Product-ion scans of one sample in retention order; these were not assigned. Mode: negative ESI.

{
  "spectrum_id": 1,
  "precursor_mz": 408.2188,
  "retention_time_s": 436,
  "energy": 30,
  "ms2": [[408.2195,1000],[272.0935,184],[273.0766,113],[311.1547,93],[339.1497,78],[312.1372,44],[340.1330,38],[391.2380,34],[284.1435,24],[381.2099,19],[310.1460,14],[229.0388,12],[296.1324,11],[324.1264,11],[277.0733,7],[382.9160,7],[245.0760,6],[272.1325,6],[282.7607,6],[261.9176,6]]
}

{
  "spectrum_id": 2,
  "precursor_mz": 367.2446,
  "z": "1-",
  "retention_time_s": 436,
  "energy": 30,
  "ms2": [[298.1219,1000],[231.0679,859],[270.1267,396],[64.0902,223],[283.0981,215]]
}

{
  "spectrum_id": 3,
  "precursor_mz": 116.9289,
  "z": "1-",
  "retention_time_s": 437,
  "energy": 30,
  "ms2": [[116.9289,1000],[99.9261,22]]
}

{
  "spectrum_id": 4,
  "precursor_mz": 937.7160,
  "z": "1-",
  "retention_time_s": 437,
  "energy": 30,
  "ms2": [[116.9289,1000],[279.2344,154],[100.9340,121],[541.2125,75],[269.2505,66],[241.2170,56],[526.1916,51],[277.2187,50],[99.9264,48],[495.2928,48],[749.4639,46],[767.4625,46],[397.1325,43],[388.9751,42],[110.0648,38],[366.2015,36]]
}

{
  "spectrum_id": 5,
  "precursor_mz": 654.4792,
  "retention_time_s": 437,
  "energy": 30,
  "ms2": [[654.4792,1000],[389.9694,59],[388.9689,45],[504.0544,26],[390.9661,24],[388.2539,20],[505.0535,11],[91.0223,11],[116.9293,9],[165.0416,9],[355.3220,6],[79.9576,6],[503.0555,5],[608.5636,5]]
}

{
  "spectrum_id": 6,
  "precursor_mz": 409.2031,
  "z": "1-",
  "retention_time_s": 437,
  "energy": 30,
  "ms2": [[409.2036,1000],[273.0765,190],[312.1359,85],[391.2351,62],[340.1316,60],[284.1425,55],[272.0938,52],[339.1516,18],[311.1526,17],[311.1265,14],[274.0804,12],[381.2054,11],[297.1145,10],[269.1188,10],[392.2345,9],[341.1342,7],[382.2072,6],[245.0816,6]]
}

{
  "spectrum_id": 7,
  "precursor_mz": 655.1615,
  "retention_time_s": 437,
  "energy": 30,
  "ms2": [[390.9671,1000],[389.9679,962],[388.9684,876],[505.0560,377],[388.2541,343],[91.0224,320],[355.3224,235],[504.0580,214],[165.0409,192],[410.3644,173],[523.2407,168],[390.2714,161],[79.9577,152],[503.0583,146],[116.9292,129],[398.3617,119]]
}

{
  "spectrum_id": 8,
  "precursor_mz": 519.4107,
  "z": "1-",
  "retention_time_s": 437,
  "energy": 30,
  "ms2": [[519.4103,1000],[96.9604,17],[341.0736,16],[383.1225,5]]
}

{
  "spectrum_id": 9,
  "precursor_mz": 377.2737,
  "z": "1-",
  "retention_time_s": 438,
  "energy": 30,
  "ms2": [[51.9543,1000],[344.1239,998],[198.8468,899],[238.1658,834]]
}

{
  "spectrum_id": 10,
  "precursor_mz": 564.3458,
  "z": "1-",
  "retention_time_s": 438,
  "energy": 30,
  "ms2": [[564.3457,1000],[227.2026,43],[228.2063,23],[335.2138,9],[346.1783,6],[241.2191,6],[534.3721,6],[386.1158,6],[86.8976,6]]
}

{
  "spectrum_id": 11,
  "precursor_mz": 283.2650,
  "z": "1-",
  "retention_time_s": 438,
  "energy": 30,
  "ms2": [[283.2650,1000],[235.1306,8]]
}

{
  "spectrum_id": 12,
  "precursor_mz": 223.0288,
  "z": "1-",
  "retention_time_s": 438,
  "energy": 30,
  "ms2": [[223.0289,1000],[147.0284,5]]
}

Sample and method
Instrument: Thermo Orbitrap Exploris 120
Study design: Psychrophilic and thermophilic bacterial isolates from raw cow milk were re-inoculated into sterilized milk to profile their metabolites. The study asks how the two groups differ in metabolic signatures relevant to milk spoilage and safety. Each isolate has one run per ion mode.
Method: negative ion mode
Material: sterilized milk culture
Treatment: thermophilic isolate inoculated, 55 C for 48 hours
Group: thermophile
Strain: isolate CR2
Data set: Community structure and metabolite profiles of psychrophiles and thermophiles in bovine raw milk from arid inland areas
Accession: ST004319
